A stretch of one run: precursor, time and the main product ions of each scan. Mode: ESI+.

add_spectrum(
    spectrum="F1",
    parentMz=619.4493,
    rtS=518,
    peaks={540.0042: 100, 282.2740: 87, 577.1563: 85, 372.3375: 82, 264.2650: 78, 175.1361: 76, 117.0932: 74, 264.2955: 72, 264.9972: 71, 516.3687: 70}
)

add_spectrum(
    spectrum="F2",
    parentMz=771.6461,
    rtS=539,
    peaks={184.0736: 100, 631.5614: 23, 633.5793: 12, 81.0682: 10, 194.1260: 10, 630.5466: 10, 86.0999: 9, 107.8820: 9, 233.1736: 9, 385.2710: 9}
)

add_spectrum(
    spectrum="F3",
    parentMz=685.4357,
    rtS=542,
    peaks={685.4351: 100, 107.0843: 10, 125.1338: 9, 115.0737: 9, 260.0693: 8, 496.3215: 8, 203.1294: 8, 446.9899: 8, 551.3528: 7, 164.0091: 7}
)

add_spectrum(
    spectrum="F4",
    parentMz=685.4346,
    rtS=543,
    peaks={685.4359: 100, 343.2563: 13, 117.0913: 13, 175.1177: 12, 359.2075: 11, 81.0736: 11, 509.4188: 11, 515.8818: 10, 189.0775: 10, 280.2584: 10}
)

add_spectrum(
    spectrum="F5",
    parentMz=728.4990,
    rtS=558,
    peaks={184.0741: 100, 685.4343: 77, 591.5320: 32, 589.5541: 30, 686.4348: 26, 244.1703: 21, 728.5084: 18, 121.1044: 14, 592.5291: 14, 186.1448: 13}
)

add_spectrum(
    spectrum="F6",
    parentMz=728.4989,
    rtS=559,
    peaks={685.4338: 100, 184.0731: 84, 686.4313: 62, 591.5399: 30, 215.1421: 21, 337.2701: 21, 175.1346: 17, 590.5730: 15, 728.4922: 15, 313.2761: 13}
)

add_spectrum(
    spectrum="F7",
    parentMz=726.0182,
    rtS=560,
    peaks={685.4359: 100, 686.4437: 73, 187.1224: 26, 687.4350: 24, 184.0724: 23, 115.0759: 22, 117.0965: 18, 495.2690: 16, 627.5302: 16, 175.1337: 15}
)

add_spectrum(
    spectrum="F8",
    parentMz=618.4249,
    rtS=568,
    peaks={264.2725: 100, 540.0048: 100, 586.5956: 83, 87.0487: 79, 204.8501: 66, 615.5806: 62, 132.9827: 56, 200.0251: 54, 324.8270: 54, 313.2737: 53}
)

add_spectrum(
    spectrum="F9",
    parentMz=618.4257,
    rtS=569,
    peaks={615.5742: 100, 615.3429: 96, 616.4716: 78, 616.5898: 77, 389.7753: 73, 455.9957: 72, 87.0432: 71, 108.0845: 70, 160.1098: 70, 230.1391: 70}
)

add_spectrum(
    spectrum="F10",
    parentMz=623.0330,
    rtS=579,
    peaks={540.0063: 100, 264.2692: 79, 623.0371: 36, 351.9573: 31, 265.2697: 31, 282.2818: 28, 121.0998: 26, 541.0039: 25, 558.0123: 25, 415.9727: 23}
)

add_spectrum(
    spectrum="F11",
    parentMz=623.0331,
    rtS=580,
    peaks={264.2668: 100, 540.0055: 53, 623.0301: 44, 252.2666: 30, 265.2688: 27, 393.9707: 26, 282.2781: 23, 351.9609: 21, 331.9497: 21, 620.3772: 20}
)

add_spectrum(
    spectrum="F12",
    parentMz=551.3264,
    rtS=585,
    peaks={551.3252: 100, 264.2656: 65, 282.2831: 18, 282.3552: 14, 278.3213: 13, 225.1126: 13, 152.0761: 12, 327.1922: 12, 265.2722: 12, 299.3445: 12}
)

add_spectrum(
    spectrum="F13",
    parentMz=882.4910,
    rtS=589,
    peaks={305.9803: 100, 306.9870: 39, 882.4950: 37, 577.5245: 19, 307.9745: 16, 713.2663: 15, 247.9085: 14, 637.3454: 13, 604.6641: 13, 121.0628: 13}
)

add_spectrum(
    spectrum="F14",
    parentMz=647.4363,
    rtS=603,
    peaks={264.2695: 100, 632.6297: 60, 282.2743: 34, 177.1250: 32, 533.4240: 24, 630.6213: 24, 644.4595: 23, 631.6275: 23, 157.1255: 21, 553.4744: 19}
)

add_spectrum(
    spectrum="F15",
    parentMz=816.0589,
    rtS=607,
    peaks={184.0740: 100, 215.1460: 35, 117.0918: 29, 186.1240: 25, 813.5807: 22, 115.0758: 20, 673.6016: 17, 260.1657: 15, 104.1062: 13, 166.1264: 13}
)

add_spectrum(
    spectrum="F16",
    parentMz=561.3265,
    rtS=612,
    peaks={310.3118: 100, 559.3801: 63, 559.5123: 57, 561.3239: 55, 282.2830: 38, 327.3341: 30, 281.2914: 26, 208.8928: 20, 239.2592: 16, 515.3220: 16}
)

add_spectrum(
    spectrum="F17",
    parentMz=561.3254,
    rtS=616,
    peaks={282.2790: 100, 310.3121: 66, 561.3316: 43, 309.3304: 37, 559.5167: 31, 559.3781: 29, 299.3039: 28, 281.2906: 27, 283.2845: 18, 222.1784: 16}
)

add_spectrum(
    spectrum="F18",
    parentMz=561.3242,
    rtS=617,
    peaks={282.2772: 100, 310.3105: 96, 299.3066: 54, 561.3277: 52, 559.3806: 38, 327.3407: 32, 309.3272: 18, 559.5220: 15, 515.3107: 14, 328.3364: 13}
)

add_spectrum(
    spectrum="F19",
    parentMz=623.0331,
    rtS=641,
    peaks={264.2703: 100, 540.0032: 71, 282.2778: 64, 623.0364: 45, 558.0184: 37, 541.0032: 36, 185.1588: 34, 265.2726: 32, 415.9665: 31, 620.3736: 28}
)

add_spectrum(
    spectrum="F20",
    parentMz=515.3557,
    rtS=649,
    peaks={515.3496: 100, 256.2625: 24, 318.7899: 22, 411.2715: 21, 408.7840: 20, 428.2784: 18, 235.2056: 16, 354.4160: 16, 195.0105: 15, 319.2053: 15}
)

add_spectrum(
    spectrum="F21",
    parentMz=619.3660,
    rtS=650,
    peaks={264.2704: 100, 619.3650: 93, 540.0042: 75, 577.4721: 43, 310.3112: 32, 247.2830: 31, 398.9648: 31, 574.5857: 31, 495.9855: 31, 559.5256: 31}
)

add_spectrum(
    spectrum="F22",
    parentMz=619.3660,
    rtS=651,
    peaks={619.3704: 100, 264.2699: 69, 89.0615: 44, 537.0162: 36, 617.5215: 34, 617.6004: 34, 585.5544: 32, 584.4774: 31, 481.3709: 30, 581.0464: 30}
)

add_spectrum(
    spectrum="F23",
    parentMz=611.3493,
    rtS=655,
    peaks={313.1820: 100, 553.3889: 61, 609.3400: 43, 315.1740: 37, 554.3953: 34, 555.3792: 23, 299.3099: 23, 473.3398: 16, 308.3112: 15, 314.1893: 15}
)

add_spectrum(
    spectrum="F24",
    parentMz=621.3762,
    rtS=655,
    peaks={313.1806: 100, 264.2685: 80, 619.3729: 64, 540.0038: 48, 553.3930: 42, 477.9874: 39, 558.0233: 37, 619.4353: 26, 285.9504: 25, 475.9833: 25}
)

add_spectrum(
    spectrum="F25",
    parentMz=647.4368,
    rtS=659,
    peaks={264.2684: 100, 647.4292: 47, 282.2770: 30, 283.2796: 16, 284.2820: 15, 252.2777: 14, 171.9201: 13, 588.5583: 12, 264.3028: 11, 265.2620: 11}
)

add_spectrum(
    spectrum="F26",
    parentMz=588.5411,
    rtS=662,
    peaks={588.5419: 100, 295.1801: 39, 569.5927: 34, 236.0689: 32, 544.3782: 31, 548.0019: 28, 311.2816: 27, 523.6529: 27, 585.5388: 26, 242.2818: 26}
)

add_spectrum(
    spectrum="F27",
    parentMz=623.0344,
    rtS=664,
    peaks={623.0336: 100, 264.2654: 97, 621.3636: 80, 619.3734: 66, 621.5338: 62, 621.4335: 61, 620.3622: 56, 604.6271: 53, 282.2802: 51, 620.4644: 50}
)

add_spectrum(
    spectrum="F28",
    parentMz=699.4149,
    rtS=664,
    peaks={699.4105: 100, 184.0710: 31, 605.5439: 15, 697.4825: 14, 148.9374: 13, 695.6232: 13, 416.2323: 13, 460.2879: 12, 457.5072: 12, 315.2890: 12}
)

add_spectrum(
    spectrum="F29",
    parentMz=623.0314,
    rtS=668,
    peaks={264.2693: 100, 623.0363: 79, 620.3661: 74, 621.3681: 53, 345.9723: 52, 282.2798: 49, 619.3600: 48, 283.2615: 48, 249.0996: 45, 125.0919: 38}
)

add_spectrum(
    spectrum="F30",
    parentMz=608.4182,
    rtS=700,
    peaks={608.4188: 100, 534.3318: 16, 588.3693: 15, 310.3111: 15, 322.6871: 14, 267.2276: 14, 605.3892: 13, 264.2694: 12, 255.1554: 12, 242.8974: 11}
)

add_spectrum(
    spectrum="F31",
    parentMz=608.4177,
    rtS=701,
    peaks={608.4162: 100, 327.3315: 13, 564.5928: 12, 259.1688: 11, 427.3314: 10, 282.2775: 10, 310.3093: 9, 350.1280: 9, 372.9813: 9, 323.0693: 8}
)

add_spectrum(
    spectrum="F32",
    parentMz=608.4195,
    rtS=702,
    peaks={608.4180: 100, 605.3964: 4, 303.9424: 4, 261.1665: 4, 232.9788: 3, 265.2736: 3, 209.0676: 3, 423.2037: 3, 531.3039: 3, 325.6723: 3}
)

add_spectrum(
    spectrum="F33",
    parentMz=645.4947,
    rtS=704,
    peaks={608.4181: 100, 264.2685: 43, 474.3062: 20, 609.4302: 13, 196.8637: 12, 265.2693: 11, 124.1110: 11, 587.5326: 11, 262.2596: 10, 580.8399: 10}
)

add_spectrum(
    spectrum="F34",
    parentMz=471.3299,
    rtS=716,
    peaks={471.3270: 100, 469.3955: 18, 383.1935: 16, 254.1787: 13, 249.0580: 12, 427.2785: 11, 454.2812: 11, 220.2032: 11, 400.0447: 11, 212.2355: 11}
)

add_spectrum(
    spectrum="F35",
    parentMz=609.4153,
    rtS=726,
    peaks={609.4177: 100, 491.5030: 17, 606.3967: 17, 333.0110: 17, 135.0032: 16, 214.1606: 16, 484.9016: 15, 235.1877: 15, 317.2200: 14, 203.1306: 14}
)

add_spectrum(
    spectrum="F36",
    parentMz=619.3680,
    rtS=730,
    peaks={619.3651: 100, 413.9693: 27, 616.5798: 27, 416.2535: 25, 172.9882: 24, 322.1602: 23, 559.2423: 23, 327.1711: 22, 617.5709: 22, 414.9608: 21}
)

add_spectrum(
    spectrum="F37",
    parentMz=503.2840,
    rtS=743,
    peaks={503.2836: 100, 457.2763: 27, 261.0834: 13, 389.1902: 13, 400.2480: 12, 147.0055: 12, 501.3416: 12, 258.2230: 11, 232.9064: 11, 368.9927: 11}
)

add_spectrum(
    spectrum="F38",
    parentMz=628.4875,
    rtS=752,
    peaks={560.4998: 100, 561.5019: 17, 79.0546: 16, 603.8663: 16, 564.8345: 11, 142.9317: 11, 395.1451: 10, 315.1827: 10, 115.0691: 10, 594.5190: 10}
)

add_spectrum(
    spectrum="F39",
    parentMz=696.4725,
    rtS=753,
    peaks={560.4982: 100, 561.5055: 50, 200.1203: 18, 203.1235: 17, 244.1633: 16, 229.1432: 15, 693.4379: 15, 87.0467: 15, 145.0906: 15, 630.0034: 13}
)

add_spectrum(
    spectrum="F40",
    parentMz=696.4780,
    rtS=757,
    peaks={560.5015: 100, 561.5084: 34, 562.5114: 27, 694.6310: 19, 599.4997: 19, 516.3478: 17, 118.0917: 16, 203.1217: 14, 87.0471: 13, 264.2899: 12}
)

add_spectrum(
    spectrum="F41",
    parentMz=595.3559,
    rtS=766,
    peaks={537.3928: 100, 327.3379: 39, 265.2739: 35, 538.3950: 33, 593.5914: 26, 310.3135: 24, 539.3994: 24, 311.3070: 15, 133.0849: 15, 593.3298: 15}
)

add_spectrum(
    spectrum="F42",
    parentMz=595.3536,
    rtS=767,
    peaks={537.3925: 100, 310.3110: 61, 538.4042: 27, 327.3366: 21, 309.3322: 20, 221.1166: 14, 311.3101: 13, 284.2730: 10, 508.9305: 10, 264.2755: 9}
)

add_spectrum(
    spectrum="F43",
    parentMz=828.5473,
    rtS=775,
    peaks={166.0979: 100, 165.1122: 31, 164.1193: 24, 685.4326: 18, 503.3187: 15, 591.4871: 15, 124.0855: 14, 551.3133: 14, 669.5357: 14, 166.1475: 13}
)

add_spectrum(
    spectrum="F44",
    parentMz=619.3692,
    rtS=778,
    peaks={619.3676: 100, 470.3284: 21, 240.9606: 15, 352.0153: 13, 616.5809: 13, 555.9771: 12, 282.2794: 12, 432.9414: 12, 573.3553: 12, 193.0482: 11}
)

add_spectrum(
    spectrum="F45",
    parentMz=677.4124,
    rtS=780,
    peaks={607.3928: 100, 551.3304: 98, 495.2677: 94, 663.4534: 40, 552.3334: 36, 608.3981: 32, 496.2695: 30, 664.4587: 22, 677.4092: 16, 495.3587: 8}
)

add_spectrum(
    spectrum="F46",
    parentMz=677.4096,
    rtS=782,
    peaks={551.3281: 100, 663.4536: 80, 607.3903: 78, 495.2654: 70, 677.4141: 34, 664.4628: 21, 608.3931: 21, 552.3312: 17, 496.2650: 15, 439.2033: 14}
)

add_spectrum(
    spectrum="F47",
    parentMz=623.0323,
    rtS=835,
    peaks={623.0338: 100, 540.0055: 91, 477.9920: 41, 558.0143: 39, 413.9738: 33, 415.9690: 28, 333.9469: 24, 351.9645: 21, 540.9945: 20, 331.9532: 19}
)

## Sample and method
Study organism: Homo sapiens
Acquired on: maXis
Preparation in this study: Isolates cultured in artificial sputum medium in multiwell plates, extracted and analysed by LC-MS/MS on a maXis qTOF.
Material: culture
Medium: artificial sputum medium
Dataset: CF Strains ASM Media
